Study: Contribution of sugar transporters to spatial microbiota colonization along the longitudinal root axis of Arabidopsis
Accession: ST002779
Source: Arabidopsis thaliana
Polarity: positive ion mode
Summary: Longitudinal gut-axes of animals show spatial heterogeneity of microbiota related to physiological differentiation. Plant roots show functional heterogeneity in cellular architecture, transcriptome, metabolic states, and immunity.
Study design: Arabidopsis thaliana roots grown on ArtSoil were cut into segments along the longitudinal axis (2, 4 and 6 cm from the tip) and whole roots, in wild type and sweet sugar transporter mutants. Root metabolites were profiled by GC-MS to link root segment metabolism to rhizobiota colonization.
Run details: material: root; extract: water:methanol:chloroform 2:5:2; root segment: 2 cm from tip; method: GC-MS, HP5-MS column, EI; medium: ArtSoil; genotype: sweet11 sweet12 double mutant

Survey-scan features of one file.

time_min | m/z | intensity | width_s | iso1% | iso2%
8.62 | 158.1 | 7.5e3 | 1 | 17 | -
8.64 | 128.1 | 3.8e3 | 2 | - | -
8.64 | 173.1 | 5.7e3 | 2 | - | -
8.64 | 156.1 | 4.1e3 | 1 | - | -
8.64 | 98.0 | 1.5e3 | 3 | - | -
8.65 | 87.0 | 1.1e4 | 2 | - | -
8.65 | 204.1 | 1.1e4 | 2 | - | -
8.65 | 203.1 | 8.6e3 | 1 | - | -
8.65 | 129.1 | 8.5e3 | 2 | - | -
8.65 | 85.0 | 7.2e3 | 2 | - | -
8.65 | 126.0 | 5.9e3 | 3 | - | -
8.65 | 101.0 | 5.3e3 | 2 | - | -
8.65 | 217.1 | 4.3e3 | 2 | - | -
8.65 | 293.1 | 3.5e3 | 1 | 31 | -
8.65 | 99.0 | 2.0e3 | 2 | - | -
8.65 | 174.0 | 1.4e3 | 2 | - | -
8.65 | 163.0 | 1.3e4 | 1 | 19 | -
8.65 | 166.9 | 1.1e4 | 1 | 14 | 12
8.65 | 61.0 | 9.2e3 | 1 | 11 | 21
8.65 | 197.0 | 9.0e3 | 1 | 13 | -
8.65 | 116.0 | 8.2e3 | 2 | - | -
8.65 | 178.0 | 8.2e3 | 1 | - | -
8.65 | 89.0 | 7.9e3 | 2 | - | -
8.65 | 104.0 | 7.6e3 | 2 | - | -
8.65 | 239.0 | 7.6e3 | 1 | 19 | 28
8.65 | 71.1 | 7.1e3 | 2 | - | -
8.65 | 120.0 | 6.0e3 | 1 | - | -
8.65 | 175.0 | 5.8e3 | 1 | - | -
8.65 | 179.9 | 5.8e3 | 1 | - | -
8.65 | 70.0 | 5.5e3 | 2 | - | -
8.65 | 165.9 | 4.7e3 | 1 | - | -
8.65 | 176.0 | 4.5e3 | 1 | - | -
8.65 | 297.1 | 4.0e3 | 1 | - | -
8.65 | 102.0 | 3.6e3 | 2 | - | -
8.65 | 89.8 | 3.1e3 | 1 | - | -
8.65 | 106.0 | 3.1e3 | 2 | - | -
8.65 | 84.1 | 2.9e3 | 2 | - | -
8.65 | 92.9 | 2.2e3 | 3 | - | -
8.65 | 143.0 | 2.0e3 | 2 | - | -
8.65 | 108.9 | 2.0e3 | 1 | - | -
8.66 | 132.1 | 1.3e4 | 1 | - | -
8.66 | 107.0 | 9.3e3 | 2 | - | -
8.66 | 145.0 | 6.8e3 | 1 | - | -
8.66 | 161.0 | 5.6e3 | 2 | - | -
8.66 | 373.1 | 4.1e3 | 2 | 41 | 18
8.66 | 91.0 | 4.0e3 | 2 | - | -
8.66 | 113.0 | 4.0e3 | 2 | - | -
8.66 | 237.0 | 2.6e3 | 1 | - | -
8.66 | 88.0 | 2.2e3 | 2 | - | -
8.66 | 83.1 | 2.2e3 | 2 | - | -
8.66 | 97.0 | 2.1e3 | 3 | - | -
8.66 | 96.0 | 2.0e3 | 4 | - | -
8.66 | 387.1 | 1.8e3 | 1 | - | -
8.66 | 111.0 | 1.6e3 | 2 | - | -
8.66 | 86.0 | 1.5e3 | 3 | - | -
8.66 | 162.0 | 1.5e3 | 2 | - | -
8.66 | 92.0 | 1.4e3 | 2 | - | -
8.66 | 251.9 | 1.6e3 | 2 | - | -
8.66 | 108.0 | 1.7e3 | 2 | - | -
8.67 | 159.0 | 2.6e3 | 3 | - | -
8.67 | 280.1 | 1.4e3 | 2 | - | -
8.70 | 254.1 | 3.2e3 | 2 | - | -
8.70 | 175.0 | 4.8e3 | 1 | - | -
8.70 | 224.0 | 3.6e3 | 2 | - | -
8.70 | 238.1 | 3.2e3 | 1 | - | -
8.70 | 217.0 | 2.4e3 | 2 | - | -
8.70 | 247.1 | 2.4e3 | 1 | 24 | -
8.71 | 144.0 | 4.9e3 | 1 | - | -
8.73 | 173.0 | 1.2e4 | 1 | 16 | -
8.73 | 129.0 | 5.9e3 | 2 | - | -
8.73 | 101.0 | 4.9e3 | 2 | - | -
8.73 | 110.0 | 4.0e3 | 6 | - | -
8.73 | 116.1 | 3.8e3 | 1 | - | -
8.73 | 157.0 | 2.1e3 | 1 | - | -
8.73 | 82.0 | 2.0e3 | 2 | - | -
8.73 | 172.0 | 2.0e3 | 2 | - | -
8.73 | 142.0 | 1.5e3 | 2 | - | -
8.73 | 229.0 | 2.4e3 | 2 | - | -
8.73 | 279.0 | 1.8e3 | 1 | - | -
8.73 | 156.0 | 1.7e3 | 1 | - | -
8.73 | 406.0 | 1.6e3 | 1 | 35 | 23
8.75 | 171.0 | 8.9e3 | 2 | - | -
8.75 | 143.0 | 1.8e3 | 2 | - | -
8.75 | 180.9 | 1.4e3 | 2 | - | -
8.77 | 198.0 | 2.1e3 | 1 | - | -
8.77 | 83.0 | 2.0e3 | 2 | - | -
8.77 | 228.0 | 1.5e3 | 1 | - | -
8.78 | 211.1 | 4.9e3 | 2 | 22 | 7
8.78 | 68.0 | 2.3e3 | 2 | - | -
8.78 | 265.0 | 2.2e3 | 1 | 21 | -
8.78 | 236.0 | 1.8e3 | 1 | 28 | -
8.79 | 185.0 | 1.4e3 | 3 | - | -
8.80 | 341.0 | 7.4e3 | 1 | 34 | 21
8.80 | 429.1 | 3.7e3 | 1 | 41 | -
8.80 | 324.9 | 1.5e3 | 2 | - | -
8.82 | 231.1 | 5.2e3 | 1 | 27 | 13
8.83 | 180.0 | 6.3e3 | 2 | 22 | -
8.83 | 136.0 | 3.4e3 | 2 | - | -
8.83 | 106.0 | 2.8e3 | 2 | - | -
8.85 | 129.0 | 2.0e3 | 2 | - | -
8.85 | 173.0 | 2.0e3 | 2 | 18 | -
8.86 | 117.0 | 3.1e3 | 2 | - | -
8.86 | 158.1 | 5.9e3 | 1 | 21 | 14
8.86 | 218.0 | 1.5e3 | 1 | - | -
8.87 | 146.0 | 2.0e3 | 4 | - | -
8.87 | 219.0 | 1.5e3 | 2 | - | -
8.87 | 100.0 | 2.7e3 | 2 | - | -
8.91 | 142.0 | 1.8e3 | 1 | - | -
8.92 | 429.1 | 3.2e3 | 2 | 43 | -
8.93 | 341.0 | 5.5e3 | 2 | 33 | 26
8.93 | 156.1 | 3.1e3 | 1 | - | -
8.96 | 245.0 | 2.0e3 | 1 | 27 | 29
8.96 | 225.0 | 1.5e3 | 2 | - | -
8.96 | 110.0 | 3.3e3 | 2 | - | -
8.97 | 279.0 | 1.8e3 | 1 | 25 | -
8.99 | 203.0 | 1.7e3 | 2 | - | -
9.00 | 185.0 | 1.5e3 | 2 | - | -
9.00 | 117.0 | 7.2e3 | 2 | - | -
9.00 | 118.0 | 2.0e3 | 3 | - | -
9.00 | 112.0 | 5.6e3 | 1 | - | -
9.00 | 256.0 | 3.7e3 | 1 | 22 | -
9.00 | 162.0 | 3.3e3 | 1 | - | -
9.00 | 68.0 | 1.4e3 | 2 | - | -
9.01 | 132.0 | 2.3e3 | 4 | - | -
9.02 | 86.0 | 4.5e3 | 2 | - | -
9.02 | 100.0 | 3.1e3 | 2 | - | -
9.02 | 276.0 | 2.7e3 | 2 | 29 | -
9.02 | 199.0 | 2.2e3 | 2 | 22 | -
9.02 | 250.0 | 1.8e3 | 2 | - | -
9.03 | 61.0 | 3.6e3 | 2 | - | -
9.03 | 119.0 | 1.6e3 | 2 | - | -
9.03 | 129.0 | 1.1e4 | 1 | - | -
9.03 | 133.0 | 1.1e4 | 2 | - | -
9.03 | 116.0 | 6.6e3 | 2 | - | -
9.03 | 218.1 | 5.9e3 | 1 | 25 | 10
9.03 | 72.1 | 5.5e3 | 2 | - | -
9.03 | 115.0 | 3.0e3 | 1 | - | -
9.03 | 262.1 | 2.9e3 | 1 | 24 | -
9.03 | 113.0 | 2.2e3 | 2 | - | -
9.03 | 143.0 | 2.0e3 | 2 | - | -
9.03 | 203.0 | 1.4e3 | 2 | - | -
9.04 | 173.0 | 9.5e3 | 2 | - | -
9.04 | 145.0 | 2.4e3 | 2 | - | -
9.04 | 100.9 | 1.5e3 | 3 | - | -
9.04 | 111.0 | 1.5e3 | 2 | - | -
9.04 | 217.0 | 1.5e3 | 3 | - | -
9.04 | 162.9 | 1.4e3 | 1 | - | -
9.04 | 183.0 | 4.4e3 | 1 | - | -
9.04 | 156.1 | 2.8e3 | 2 | - | -
9.05 | 109.0 | 1.4e3 | 2 | - | -
9.08 | 98.0 | 1.7e3 | 2 | - | -
9.09 | 250.9 | 2.9e3 | 2 | 27 | -
9.09 | 209.0 | 1.8e3 | 3 | - | -
9.09 | 191.0 | 3.3e3 | 2 | - | -
9.09 | 266.9 | 2.8e3 | 2 | - | -
9.09 | 413.0 | 2.4e3 | 2 | - | -
9.09 | 192.9 | 2.3e3 | 2 | 20 | -
9.09 | 162.9 | 2.2e3 | 1 | - | -
9.09 | 248.9 | 1.7e3 | 2 | - | -
9.10 | 310.9 | 3.1e3 | 2 | 34 | 28
9.11 | 116.0 | 4.9e3 | 2 | - | -
9.11 | 240.1 | 2.8e3 | 1 | 23 | 19
9.11 | 144.0 | 1.5e3 | 1 | - | -
9.11 | 115.0 | 3.4e3 | 2 | - | -
9.12 | 281.0 | 3.1e3 | 3 | 27 | -
9.13 | 101.0 | 1.7e3 | 3 | - | -
9.14 | 201.1 | 1.5e3 | 2 | - | -
9.14 | 131.0 | 1.1e4 | 2 | 16 | -
9.14 | 113.0 | 2.7e3 | 2 | 14 | -
9.14 | 203.0 | 2.1e3 | 2 | - | -
9.14 | 239.0 | 1.8e3 | 2 | - | -
9.14 | 85.1 | 1.7e3 | 2 | - | -
9.14 | 83.1 | 1.7e3 | 2 | - | -
9.14 | 185.0 | 1.5e3 | 2 | - | -
9.14 | 254.1 | 4.0e3 | 2 | - | -
9.15 | 71.1 | 2.5e3 | 2 | - | -
9.15 | 151.0 | 1.5e3 | 2 | - | -
9.15 | 136.0 | 3.4e3 | 2 | 18 | -
9.15 | 151.9 | 1.5e3 | 2 | - | -
9.16 | 180.0 | 1.0e4 | 1 | 21 | 8
9.16 | 100.0 | 2.1e3 | 2 | - | -
9.16 | 169.9 | 1.5e3 | 2 | - | -
9.16 | 150.0 | 1.4e3 | 2 | - | -
9.17 | 215.0 | 2.4e3 | 2 | - | -
9.17 | 217.0 | 2.2e3 | 2 | - | -
9.17 | 261.0 | 2.8e3 | 1 | 29 | 15
9.19 | 196.0 | 2.9e3 | 2 | 25 | -
9.21 | 341.9 | 1.5e3 | 2 | - | -
9.21 | 341.0 | 3.9e3 | 2 | - | -
9.21 | 429.1 | 2.0e3 | 1 | 40 | -
9.22 | 183.0 | 4.0e3 | 2 | - | -
9.22 | 221.0 | 1.4e3 | 2 | - | -
9.25 | 115.0 | 4.9e3 | 2 | - | -
9.25 | 281.0 | 3.4e3 | 2 | - | -
9.25 | 188.0 | 1.4e3 | 2 | - | -
9.26 | 129.0 | 2.4e3 | 2 | - | -
9.27 | 100.0 | 2.8e3 | 2 | - | -
9.27 | 116.0 | 2.7e3 | 4 | - | -
9.27 | 179.0 | 1.4e3 | 2 | - | -
9.27 | 227.0 | 4.8e3 | 1 | 24 | -
